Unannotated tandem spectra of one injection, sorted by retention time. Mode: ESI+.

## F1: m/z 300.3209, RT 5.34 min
- high, over 20%: 282.2785, 283.2817
- mid, 5 to 20%: 252.2679, 264.2664
- low, up to 5%: 107.0855, 139.1146, 163.0782, 245.2313, 253.2714, 265.2708, 281.2092, 284.2857

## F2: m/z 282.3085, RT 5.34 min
- high, over 20%: 101.0562, 113.9644, 121.1032, 128.0687, 137.1026, 245.2280, 249.1127, 249.1858, 252.2695, 263.1671, 263.2345, 264.2688, 265.1707, 280.2237

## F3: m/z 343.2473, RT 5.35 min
- high, over 20%: 105.0341, 163.0749, 325.2029
- mid, 5 to 20%: 109.1027, 137.0994, 155.1066, 161.0885, 161.1314, 164.0786, 172.1084, 297.2123, 307.1914, 308.1884, 326.2046

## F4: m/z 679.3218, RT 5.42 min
- high, over 20%: 337.1023, 365.1352, 366.1397
- mid, 5 to 20%: 338.1075, 365.2311, 367.1359, 367.1692, 677.3795, 677.4342
- low, up to 5%: 105.0350, 135.0490, 171.1147, 283.1705, 560.8280

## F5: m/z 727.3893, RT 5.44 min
- high, over 20%: 119.0830, 129.0712, 141.0684, 143.0884, 153.0650, 155.0822, 225.1655, 337.1010, 338.1071, 406.2353, 411.2343, 646.3160, 647.3203, 725.3546

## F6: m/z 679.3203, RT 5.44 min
- high, over 20%: 337.1033, 365.1349, 366.1377
- mid, 5 to 20%: 317.2102, 338.1105, 367.1375, 677.3759
- low, up to 5%: 133.0990, 165.0961, 173.9850, 229.1469, 365.2266, 367.2111, 614.6771

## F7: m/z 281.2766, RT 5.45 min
- high, over 20%: 109.1006, 111.1143, 133.0988, 137.0958, 137.1365, 147.1129, 151.1127, 155.1450, 163.0795, 163.1468, 165.1279, 179.1772, 245.2263, 263.2346

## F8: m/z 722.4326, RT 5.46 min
- high, over 20%: 155.0844, 225.1617, 226.1673, 285.1832, 345.2067, 585.2988, 645.3133, 646.3150
- mid, 5 to 20%: 119.0828, 158.1069, 167.0864, 183.1154, 346.2025, 647.3212

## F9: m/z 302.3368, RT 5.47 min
- high, over 20%: 284.2945, 285.2972
- mid, 5 to 20%: 109.0973, 113.0704, 154.9347, 165.1617, 173.1389, 173.1598, 179.1447, 216.1124, 223.1161, 255.2570, 267.1916, 269.2061

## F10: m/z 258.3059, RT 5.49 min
- high, over 20%: 100.9902, 103.0770, 111.1169, 121.1007, 163.0757, 164.0779, 240.2653
- mid, 5 to 20%: 109.1035, 159.1035, 173.1520, 187.1467, 203.1752, 238.0597, 241.2702

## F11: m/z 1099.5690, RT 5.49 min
- high, over 20%: 117.0684, 167.0855, 195.1200, 219.1100, 232.1248, 289.1558, 418.2426, 679.3107, 740.3337, 799.3470, 859.3653, 979.4079, 1095.4971, 1096.5026

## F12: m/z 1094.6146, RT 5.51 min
- high, over 20%: 105.0679, 117.0707, 129.0685, 131.0868, 193.1060, 233.1354, 269.1420, 272.1578, 417.2432, 717.3414, 799.3445, 919.3893, 957.4166, 1039.4431

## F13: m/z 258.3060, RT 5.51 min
- high, over 20%: 99.0426, 117.0673, 117.0931, 125.0958, 139.0760, 145.1267, 160.0530, 163.0746, 179.1341, 203.1252, 205.1194, 240.2288, 240.2699, 256.2662

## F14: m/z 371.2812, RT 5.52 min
- high, over 20%: 115.0730, 125.0929, 127.1115, 133.1059, 141.0927, 143.1100, 149.0583, 171.1018, 189.1098, 207.0461, 227.1239, 232.0606, 287.0785, 369.2473

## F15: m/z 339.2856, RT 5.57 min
- high, over 20%: 337.1047
- mid, 5 to 20%: 105.0341, 337.2320
- low, up to 5%: 152.1464, 153.0871, 160.0806, 171.0886, 192.0831, 221.9594, 237.2229, 263.2379, 266.1364, 321.1870, 321.2529

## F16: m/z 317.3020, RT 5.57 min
- high, over 20%: 105.0325, 149.0597, 150.0622, 263.2356, 281.2467
- mid, 5 to 20%: 106.0371, 121.1040, 123.1142, 125.0963, 137.0954, 155.1425, 163.1503, 245.2260, 264.2325

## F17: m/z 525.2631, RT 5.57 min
- high, over 20%: 141.0927, 193.1621, 217.1220, 249.1577, 267.1492, 374.2397, 438.3591, 449.2875, 458.0411, 471.3434, 489.3560, 507.3741, 522.2856, 523.3199

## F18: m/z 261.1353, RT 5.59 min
- high, over 20%: 109.1037, 113.0578, 126.1007, 139.0751, 191.1446, 197.1926, 207.1805, 220.1561, 241.1096, 245.1878, 259.1185, 259.2853

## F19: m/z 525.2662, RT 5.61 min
- high, over 20%: 105.0350, 106.0371, 125.0980, 146.0912, 151.1498, 192.1217, 197.1173, 198.1050, 255.2412, 361.2232, 410.1375, 471.3416, 509.3930, 523.3589

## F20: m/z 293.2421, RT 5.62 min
- high, over 20%: 151.1110, 177.1252, 275.1991, 291.1972
- mid, 5 to 20%: 95.0867, 109.1048, 121.1020, 141.0927, 152.1166, 165.1256, 179.1048, 247.2061, 276.2005, 277.1770

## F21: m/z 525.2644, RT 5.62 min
- high, over 20%: 105.0331, 137.0946, 192.1240, 194.1638, 252.2071, 348.0956, 351.1814, 359.1590, 365.1364, 429.3391, 467.3109, 471.3425, 494.3202, 507.3627

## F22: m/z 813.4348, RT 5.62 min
- high, over 20%: 133.1026, 141.0706, 153.0601, 159.1161, 167.0953, 169.1034, 183.1175, 185.1273, 195.1181, 251.1786, 252.1817, 513.2430, 753.3372, 809.4647

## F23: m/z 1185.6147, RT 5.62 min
- high, over 20%: 117.0690, 503.2747, 765.3406, 825.3642, 885.3912, 886.3835, 945.4134, 1005.4412, 1006.4291, 1065.4460, 1066.4677, 1125.4709, 1181.5466, 1182.5389

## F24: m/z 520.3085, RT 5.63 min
- high, over 20%: 105.0313, 117.0905, 163.0749
- mid, 5 to 20%: 149.0222, 164.0835, 221.1180, 261.1116, 262.1179, 265.1058, 337.1017, 369.1377, 503.2218, 503.3193, 517.3489

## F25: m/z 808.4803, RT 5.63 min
- high, over 20%: 431.2441, 731.3479
- mid, 5 to 20%: 131.0854, 144.0890, 159.1196, 169.0997, 311.1893, 453.2241, 491.2620, 671.3220, 732.3558, 733.3691, 805.4388, 806.4230

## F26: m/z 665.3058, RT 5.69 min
- high, over 20%: 337.1034, 351.1201, 352.1255
- mid, 5 to 20%: 108.0862, 171.1095, 210.1280, 320.1990, 329.2710, 338.1040, 351.2115, 449.2687, 485.1899, 627.4183, 638.3859

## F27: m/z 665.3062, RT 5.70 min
- high, over 20%: 337.1056, 351.1206, 352.1228
- mid, 5 to 20%: 171.1146, 214.1322, 325.1957, 338.1061, 349.1993, 353.1288, 431.1949, 513.3091, 662.3412, 662.3978, 663.4103

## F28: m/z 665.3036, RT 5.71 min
- high, over 20%: 337.1063, 351.1198
- mid, 5 to 20%: 109.1015, 163.0747, 216.1271, 338.1071, 339.1107, 352.1219, 353.1255, 366.1336
- low, up to 5%: 167.1121, 189.0803, 363.1834, 645.4106

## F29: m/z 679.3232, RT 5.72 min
- high, over 20%: 337.1030, 351.1198, 365.1358, 366.1374
- mid, 5 to 20%: 252.8233, 281.1498, 319.1615, 351.2150, 352.1256, 353.0881, 367.1467, 436.2387, 647.3798, 677.3745

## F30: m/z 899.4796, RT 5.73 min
- high, over 20%: 117.0694, 129.0688, 131.0858, 147.1153, 169.0997, 192.0942, 235.1459, 277.1943, 599.2881, 660.2837, 818.3817, 819.3892, 849.3398, 895.4265

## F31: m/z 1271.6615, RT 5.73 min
- high, over 20%: 409.2520, 590.3139, 851.3700, 911.4095, 1031.4396, 1032.4607, 1091.4672, 1092.4756, 1151.4844, 1152.4921, 1211.5142, 1212.5209, 1213.5316, 1267.5779

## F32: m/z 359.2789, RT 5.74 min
- high, over 20%: 105.0336, 163.0751
- mid, 5 to 20%: 125.0939, 147.1169, 159.0810, 164.0766, 171.0990, 171.1396, 199.1321, 217.1414, 240.1166, 264.1422, 296.2925, 350.1613

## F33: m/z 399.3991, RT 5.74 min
- high, over 20%: 296.2947, 297.2964
- low, up to 5%: 298.2987

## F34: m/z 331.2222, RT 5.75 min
- high, over 20%: 105.0338, 149.0595
- mid, 5 to 20%: 124.8469, 150.0624, 227.1648, 275.2007, 313.2776, 319.6976
- low, up to 5%: 123.1134, 153.1291, 169.1232, 213.1095, 294.2821, 303.6952

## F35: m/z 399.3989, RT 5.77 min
- high, over 20%: 296.2952, 297.2968
- mid, 5 to 20%: 298.3004
- low, up to 5%: 113.0684, 143.0789, 163.0757, 178.9958, 181.1250, 213.1356, 286.0991, 318.1495, 327.1926, 379.2881, 390.6835

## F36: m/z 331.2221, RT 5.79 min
- high, over 20%: 149.0597
- mid, 5 to 20%: 105.0328, 150.0623, 163.0766, 238.1579, 277.2206, 293.2097, 329.2024
- low, up to 5%: 95.0867, 119.0809, 135.1160, 145.0884, 147.1144, 291.2039

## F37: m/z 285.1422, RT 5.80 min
- high, over 20%: 105.0333, 163.0759, 164.0780
- mid, 5 to 20%: 104.9609, 130.1563, 135.1229, 144.1034, 151.0936, 205.8519, 233.1894, 263.1348, 271.2298, 283.1597, 283.1860

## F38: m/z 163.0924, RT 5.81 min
- high, over 20%: 105.0332
- mid, 5 to 20%: 106.0386
- low, up to 5%: 104.9629, 107.0860, 116.9706, 121.1008, 136.0792, 161.1314

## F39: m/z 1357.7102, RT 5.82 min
- high, over 20%: 211.1460, 495.2823, 1057.4608, 1118.4830, 1177.5016, 1178.5078, 1237.5226, 1238.5233, 1239.5165, 1297.5410, 1298.5420, 1299.5522, 1353.6340, 1355.6212

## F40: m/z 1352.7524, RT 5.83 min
- high, over 20%: 95.0513, 205.0938, 207.1194, 286.1753, 377.2256, 817.3585, 937.4005, 1057.4683, 1117.4717, 1177.5007, 1178.5002, 1237.5104, 1297.5475, 1298.5416

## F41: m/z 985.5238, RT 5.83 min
- high, over 20%: 117.0706, 141.0704, 159.1161, 168.1031, 169.0997, 303.2129, 565.2808, 625.3094, 682.7731, 685.3104, 687.3243, 805.3658, 904.4203, 981.4841

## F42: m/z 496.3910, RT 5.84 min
- high, over 20%: 104.1068, 124.9992, 184.0735, 261.1089, 479.3271
- mid, 5 to 20%: 147.1144, 185.0743, 207.1218, 337.1030, 461.3080, 478.3282, 480.2491, 493.3006, 494.3108

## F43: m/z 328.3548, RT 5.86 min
- high, over 20%: 310.3106, 311.3167
- mid, 5 to 20%: 149.0586, 280.2987, 281.3101, 292.3008, 293.2095
- low, up to 5%: 153.1315, 165.1209, 212.8859, 223.2113, 249.1441, 275.2060, 282.1409

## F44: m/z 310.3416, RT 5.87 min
- high, over 20%: 92.0576, 107.0819, 125.0580, 141.1329, 165.1260, 169.0376, 171.1042, 189.1240, 233.1128, 235.1238, 263.1961, 271.2584, 280.2991, 291.1924

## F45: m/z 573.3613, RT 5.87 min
- high, over 20%: 261.1088, 313.2753, 314.2811, 337.1049, 338.1015, 365.1328, 537.2884
- mid, 5 to 20%: 203.1309, 243.1609, 279.2339, 309.2155, 366.1453, 393.2343, 555.2965

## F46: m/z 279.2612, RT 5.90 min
- high, over 20%: 95.0850, 109.1005, 110.1031, 121.1000, 123.1155, 137.1330, 145.0973, 149.1328, 151.1466, 161.1297, 173.1309, 195.1375, 209.1528, 223.1690

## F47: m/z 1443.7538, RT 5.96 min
- high, over 20%: 155.0865, 641.3504, 1264.5564, 1323.5535, 1324.5657, 1325.5762, 1383.5801, 1384.5815, 1385.5944, 1439.6307
- mid, 5 to 20%: 1203.4919, 1204.5530, 1263.5281, 1387.6400

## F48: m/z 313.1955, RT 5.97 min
- high, over 20%: 105.0325, 149.0597
- mid, 5 to 20%: 75.9969, 99.0476, 106.0357, 121.0659, 135.0814, 147.1169, 148.8366, 203.1824, 250.2219, 270.1283, 277.2099, 311.2048

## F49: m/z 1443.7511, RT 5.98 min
- high, over 20%: 286.1395, 581.3158, 701.3708, 761.3794, 821.3885, 1203.5233, 1263.5577, 1264.5332, 1323.5488, 1324.5610, 1383.5919, 1384.5616, 1385.5767, 1441.6395

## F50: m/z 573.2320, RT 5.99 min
- high, over 20%: 103.0528, 133.0837, 149.0631, 150.0640, 171.0964, 261.1075, 313.2695, 337.1026, 338.1029, 365.1369, 537.3368, 541.3096
- mid, 5 to 20%: 366.1330, 571.2927

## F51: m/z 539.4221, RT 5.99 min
- high, over 20%: 133.0827, 149.0937, 233.1868, 254.1432, 277.2194, 281.2313, 285.1479, 475.2975, 480.4875, 521.2960, 530.8559, 531.3512, 531.8514, 534.3264

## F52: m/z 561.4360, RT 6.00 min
- high, over 20%: 107.0839, 109.0641, 119.0527, 191.1040, 227.1319, 233.1904, 298.0767, 307.1559, 345.1984, 387.2089, 410.1858, 519.1549, 552.8658, 553.8674

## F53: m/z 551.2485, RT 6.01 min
- high, over 20%: 105.0329, 149.0598, 150.0628, 193.0862
- mid, 5 to 20%: 194.0884, 341.1030, 342.1046
- low, up to 5%: 174.0663, 295.0772, 300.2054, 337.1066, 351.1479, 385.1346, 549.3372

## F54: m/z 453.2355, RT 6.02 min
- high, over 20%: 133.0876, 143.1074, 177.1041, 182.0975, 246.1527, 254.1433, 277.2115, 295.0716, 309.1420, 389.2089, 389.7092, 437.3315, 451.2368, 451.3043

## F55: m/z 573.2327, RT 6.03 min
- high, over 20%: 261.1072, 337.1045, 365.1348, 366.1414
- mid, 5 to 20%: 111.0772, 165.0928, 177.1095, 232.1818, 233.0797, 259.0867, 269.0443, 341.1198, 417.2107, 537.3426

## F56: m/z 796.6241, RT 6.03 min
- high, over 20%: 119.0528, 125.0958, 135.0791, 135.1091, 147.0787, 165.0877, 233.1908, 234.1931, 275.1314, 299.0870, 345.1897, 779.5111, 780.5181, 781.9164

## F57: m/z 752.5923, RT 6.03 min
- high, over 20%: 103.0569, 108.0863, 119.0918, 127.0851, 133.0809, 163.0782, 185.1313, 194.1112, 233.1901, 239.1194, 277.2080, 365.1325, 735.4889, 736.4910

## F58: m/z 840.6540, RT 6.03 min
- high, over 20%: 93.0715, 113.1339, 119.0788, 149.1278, 159.1162, 163.0757, 233.1876, 271.1323, 427.3024, 445.8511, 551.3242, 673.2833, 693.2300, 823.5359

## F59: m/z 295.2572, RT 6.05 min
- high, over 20%: 121.0974, 179.1427, 197.0104, 277.2150
- mid, 5 to 20%: 99.0781, 107.0870, 120.0898, 135.1165, 147.1120, 160.9876, 177.1279, 180.1470, 215.0177, 277.0739

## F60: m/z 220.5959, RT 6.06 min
- high, over 20%: 105.0324, 160.9913, 163.0743, 197.0122, 200.0556, 209.0638
- mid, 5 to 20%: 133.1150, 151.9821, 161.0988, 166.9913, 176.0050, 179.0009, 191.0511, 218.0665

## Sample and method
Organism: Homo sapiens
MS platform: maXis
Material: skin swab
Study: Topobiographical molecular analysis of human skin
